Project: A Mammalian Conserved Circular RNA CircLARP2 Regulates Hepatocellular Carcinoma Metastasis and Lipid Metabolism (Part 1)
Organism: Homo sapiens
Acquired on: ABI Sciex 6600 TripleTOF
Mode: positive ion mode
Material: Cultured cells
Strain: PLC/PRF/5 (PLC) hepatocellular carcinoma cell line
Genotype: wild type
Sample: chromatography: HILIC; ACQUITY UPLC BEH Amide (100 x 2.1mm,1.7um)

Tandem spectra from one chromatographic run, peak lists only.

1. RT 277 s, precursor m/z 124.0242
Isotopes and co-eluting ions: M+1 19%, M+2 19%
42.036 100
66.038 33
82.998 100
83.063 33

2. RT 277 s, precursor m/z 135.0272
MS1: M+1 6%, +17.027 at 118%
41.038 33
46.974 33
57.033 33
63.006 100
73.995 67
89.020 33
91.053 33

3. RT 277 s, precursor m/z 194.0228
40.958 50
122.096 50
135.046 100

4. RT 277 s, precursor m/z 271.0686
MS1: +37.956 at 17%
82.990 33
98.972 100
98.986 33
108.054 33
115.982 33
141.999 33
144.008 33
149.069 33
153.022 67

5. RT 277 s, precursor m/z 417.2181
59.057 14
70.064 41
104.047 27
118.093 14
129.054 14
153.097 41
175.088 14
189.124 14
194.016 14
201.108 100
203.082 14
209.984 14
229.095 27
300.125 14

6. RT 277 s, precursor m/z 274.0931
44.051 20
79.050 20
85.030 40
94.060 20
106.081 20
107.048 20
121.024 60
126.061 20
137.076 100
137.082 100
150.047 20

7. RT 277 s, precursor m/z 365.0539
194.018 100
194.029 80

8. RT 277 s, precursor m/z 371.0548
104.047 55
118.088 42
126.052 28
133.026 42
138.056 80
144.062 28
150.057 100
168.063 28
186.074 42
195.113 28
204.078 42
204.084 42
204.092 28
254.168 55

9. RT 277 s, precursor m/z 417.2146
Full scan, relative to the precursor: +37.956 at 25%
70.060 67
70.067 100
114.892 33
143.130 33
153.092 67
153.107 33
196.017 33
201.098 67
203.098 33
206.040 33
229.095 67

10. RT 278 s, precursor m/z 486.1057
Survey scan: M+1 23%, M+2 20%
177.969 14
187.997 14
337.057 100

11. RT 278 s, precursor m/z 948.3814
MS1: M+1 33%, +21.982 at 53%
571.213 11
571.246 11
948.371 100

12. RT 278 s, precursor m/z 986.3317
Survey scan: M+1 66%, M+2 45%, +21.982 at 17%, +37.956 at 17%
112.893 4
948.375 4
986.323 100

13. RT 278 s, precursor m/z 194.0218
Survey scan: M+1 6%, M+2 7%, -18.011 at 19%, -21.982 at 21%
56.051 67
58.064 33
84.040 100
85.035 33
107.048 67
122.089 33
135.037 33
146.063 33

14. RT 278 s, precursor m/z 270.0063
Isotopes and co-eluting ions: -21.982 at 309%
81.997 91
86.955 36
93.991 18
115.984 36
118.085 18
139.980 18
142.004 100
144.017 73
188.001 55

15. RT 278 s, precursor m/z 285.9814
70.060 40
70.065 20
118.067 20
119.074 100
119.080 20
148.048 20
195.078 20
199.075 40
222.082 20
223.066 80
225.076 20
227.069 40
240.097 100
240.117 40

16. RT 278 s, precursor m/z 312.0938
92.011 100
131.045 100
175.115 100
177.037 100

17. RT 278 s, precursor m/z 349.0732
96.007 12
96.012 6
124.006 100
126.050 6
140.002 17
142.014 6
144.014 6
155.997 6
156.032 6
168.001 17
185.995 6
200.026 72
246.229 6
331.076 12

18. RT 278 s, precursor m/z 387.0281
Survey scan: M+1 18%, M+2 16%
86.089 100
124.004 100
200.020 100
225.161 100
271.181 100
370.240 100

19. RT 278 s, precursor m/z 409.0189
187.986 25
187.997 50
188.086 25
200.030 75
222.009 100
225.980 25
237.986 100
248.024 50
248.038 25
289.048 25

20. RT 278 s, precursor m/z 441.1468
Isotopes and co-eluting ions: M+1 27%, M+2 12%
209.997 50
210.011 25
349.064 25
441.152 100

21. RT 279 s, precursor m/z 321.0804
104.050 100
128.039 100
138.035 100
172.014 100
172.030 100
228.046 100
228.063 100

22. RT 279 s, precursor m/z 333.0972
98.057 33
140.048 33
140.060 33
184.046 33
199.049 33
207.060 67
211.065 33
211.083 33
230.020 67
240.065 33
255.063 100
301.070 33
315.096 67

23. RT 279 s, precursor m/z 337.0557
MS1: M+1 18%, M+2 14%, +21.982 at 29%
79.981 6
81.993 17
86.953 6
93.997 6
98.953 6
110.979 11
115.983 11
120.105 6
124.989 6
127.984 6
139.980 6
142.002 23
144.017 67
187.999 100

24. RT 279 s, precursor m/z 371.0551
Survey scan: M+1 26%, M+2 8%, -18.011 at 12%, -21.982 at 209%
70.062 20
104.054 60
111.039 20
118.091 40
126.055 20
129.048 20
138.055 80
144.071 40
186.072 60
242.004 40
242.020 40
254.168 80
339.016 100
339.045 40

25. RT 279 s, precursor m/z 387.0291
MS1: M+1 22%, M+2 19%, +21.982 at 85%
270.177 100
271.181 100
288.196 100
345.996 100

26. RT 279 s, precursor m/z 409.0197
124.007 33
188.009 67
200.024 67
209.997 33
222.009 100
225.965 67
237.988 100
238.007 67
248.033 67
349.072 33

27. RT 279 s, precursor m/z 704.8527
225.967 16
237.992 32
425.011 16
704.860 100

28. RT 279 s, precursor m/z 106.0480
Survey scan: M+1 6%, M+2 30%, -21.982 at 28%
41.037 100
45.032 100
63.005 100

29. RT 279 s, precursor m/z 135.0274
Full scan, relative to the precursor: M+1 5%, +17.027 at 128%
46.974 100
60.990 50
63.003 50
77.037 50

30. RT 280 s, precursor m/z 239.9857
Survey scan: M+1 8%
40.964 67
95.058 33
109.033 33
119.073 33
127.060 33
165.060 100
168.083 33
168.100 33
179.071 67
179.090 33
180.079 33
195.074 33
196.076 33
